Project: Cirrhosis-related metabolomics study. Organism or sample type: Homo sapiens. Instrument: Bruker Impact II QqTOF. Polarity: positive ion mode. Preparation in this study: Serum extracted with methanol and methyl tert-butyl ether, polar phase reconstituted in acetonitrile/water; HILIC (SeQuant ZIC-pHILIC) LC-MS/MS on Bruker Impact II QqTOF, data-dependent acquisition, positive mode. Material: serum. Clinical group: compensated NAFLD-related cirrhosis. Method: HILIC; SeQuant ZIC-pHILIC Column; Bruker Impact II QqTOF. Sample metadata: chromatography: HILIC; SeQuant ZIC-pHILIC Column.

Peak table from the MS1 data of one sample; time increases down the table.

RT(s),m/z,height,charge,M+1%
181,676.469,9.9e2,-,-
181,901.391,9.7e2,-,-
181,814.328,9.5e2,-,-
181,898.621,9.3e2,-,-
181,883.121,9.0e2,-,-
184,579.399,1.7e3,-,-
184,127.081,1.6e3,-,-
184,741.934,1.3e3,-,-
184,650.258,8.9e2,-,-
184,119.090,8.6e2,-,-
187,163.153,1.6e3,-,-
187,149.137,1.6e3,-,-
187,797.973,1.4e3,-,-
187,299.146,1.4e3,-,-
187,916.623,1.3e3,-,-
187,858.594,1.2e3,-,-
187,909.626,1.0e3,-,-
187,977.575,9.8e2,-,-
187,693.095,9.6e2,-,-
190,875.602,2.3e3,1,79
190,916.633,1.5e3,-,-
190,273.262,1.3e3,-,-
190,719.014,1.1e3,-,-
190,121.106,1.1e3,-,-
190,483.303,1.1e3,-,-
190,827.192,1.1e3,-,-
193,280.182,2.1e3,-,-
193,434.334,1.9e3,-,-
193,128.112,1.8e3,-,-
193,783.564,1.8e3,-,-
193,655.457,1.1e3,-,-
193,261.139,1.1e3,-,-
193,785.763,1.0e3,-,-
196,225.119,1.8e3,-,-
196,803.775,1.5e3,-,-
196,836.344,7.9e2,-,-
199,750.736,1.3e3,-,-
199,709.909,1.1e3,-,-
201,854.597,1.4e3,-,-
201,791.768,1.1e3,-,-
201,876.123,1.0e3,-,-
204,719.310,1.2e3,-,-
204,881.628,1.1e3,-,-
204,778.050,9.3e2,-,-
207,947.629,1.7e3,1,63
207,704.304,1.6e3,-,-
207,763.532,1.3e3,-,-
207,865.360,1.0e3,-,-
207,681.289,9.6e2,-,-
210,840.597,1.4e3,-,-
210,852.567,9.9e2,-,-
210,807.177,7.8e2,-,-
213,86.101,1.5e3,-,-
213,641.355,1.5e3,-,-
213,839.595,1.2e3,-,-
213,740.526,1.1e3,-,-
213,719.709,8.3e2,-,-
216,188.134,2.3e3,-,-
216,763.345,1.7e3,-,-
216,785.962,1.6e3,-,-
216,771.151,1.2e3,-,-
216,778.543,1.1e3,-,-
216,482.319,1.1e3,-,-
216,377.142,1.1e3,-,-
216,191.096,1.0e3,-,-
216,859.606,9.5e2,-,-
219,768.749,2.1e3,-,-
219,777.757,1.6e3,-,-
219,821.383,1.6e3,-,-
219,782.958,1.6e3,-,-
219,801.369,1.2e3,-,-
219,694.496,1.2e3,-,-
219,728.320,1.1e3,-,-
219,861.359,9.6e2,-,-
222,248.156,2.0e3,-,-
222,266.088,1.4e3,-,-
222,214.122,1.4e3,-,-
222,742.927,1.2e3,-,-
222,739.927,1.2e3,-,-
222,817.580,1.1e3,-,-
222,697.332,9.4e2,-,-
222,713.703,8.9e2,-,-
222,897.889,7.6e2,-,-
225,816.302,2.2e3,-,-
225,835.995,1.2e3,-,-
225,682.657,9.8e2,-,-
225,879.869,9.6e2,-,-
225,919.649,8.3e2,-,-
228,771.351,2.0e3,-,-
228,777.156,1.6e3,-,-
228,110.064,1.6e3,-,-
228,762.345,1.5e3,-,-
228,780.953,1.4e3,-,-
228,782.551,1.4e3,-,-
228,748.731,1.3e3,-,-
228,741.522,1.3e3,-,-
228,797.370,1.2e3,-,-
228,731.120,1.2e3,-,-
228,699.337,1.0e3,3,101
228,694.663,9.7e2,-,-
